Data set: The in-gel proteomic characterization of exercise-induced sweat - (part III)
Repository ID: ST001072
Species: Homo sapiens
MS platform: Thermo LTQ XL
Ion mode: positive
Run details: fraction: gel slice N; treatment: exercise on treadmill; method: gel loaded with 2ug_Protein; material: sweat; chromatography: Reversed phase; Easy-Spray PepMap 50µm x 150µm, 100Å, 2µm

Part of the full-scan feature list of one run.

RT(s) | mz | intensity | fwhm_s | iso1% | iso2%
354 | 522.133 | 6.4e2 | 96 | - | -
359 | 873.200 | 5.5e2 | 21 | - | -
362 | 966.251 | 6.2e2 | 31 | - | -
362 | 801.181 | 5.2e2 | 14 | - | -
362 | 393.408 | 4.2e2 | 15 | - | -
368 | 429.893 | 7.0e2 | 15 | - | -
368 | 352.921 | 6.8e2 | 44 | - | -
371 | 433.080 | 1.1e3 | 99 | - | -
371 | 369.372 | 8.0e2 | 86 | - | -
371 | 596.153 | 4.0e2 | 14 | - | -
373 | 1038.270 | 8.2e2 | 85 | - | -
373 | 686.200 | 8.0e2 | 72 | - | -
373 | 755.246 | 6.3e2 | 67 | - | -
373 | 375.093 | 4.1e2 | 46 | - | -
378 | 431.099 | 7.2e2 | 66 | - | -
390 | 874.202 | 7.4e2 | 53 | - | -
390 | 907.261 | 5.6e2 | 20 | - | -
401 | 1521.615 | 4.2e2 | 56 | - | -
405 | 476.999 | 9.7e2 | 104 | - | -
405 | 683.217 | 3.9e2 | 47 | - | -
412 | 1039.270 | 7.3e2 | 30 | - | -
412 | 358.048 | 5.2e2 | 50 | - | -
427 | 355.055 | 8.2e2 | 83 | - | -
427 | 1037.271 | 6.9e2 | 55 | - | -
434 | 406.131 | 1.2e3 | 36 | - | -
434 | 395.349 | 6.7e2 | 78 | - | -
437 | 365.105 | 1.8e3 | 22 | - | -
437 | 388.121 | 1.3e3 | 18 | - | -
440 | 607.208 | 7.7e2 | 84 | - | -
444 | 413.265 | 4.5e3 | 61 | 27 | -
445 | 541.119 | 7.2e2 | 15 | - | -
447 | 393.297 | 8.3e3 | 46 | - | -
447 | 391.284 | 2.0e3 | 18 | - | -
447 | 441.297 | 1.7e3 | 18 | - | -
447 | 507.099 | 7.3e2 | 84 | - | -
447 | 452.873 | 6.6e2 | 14 | - | -
448 | 388.342 | 7.0e2 | 12 | - | -
449 | 431.294 | 3.5e3 | 11 | - | -
449 | 487.087 | 1.7e3 | 16 | - | -
463 | 372.928 | 5.4e3 | 83 | - | -
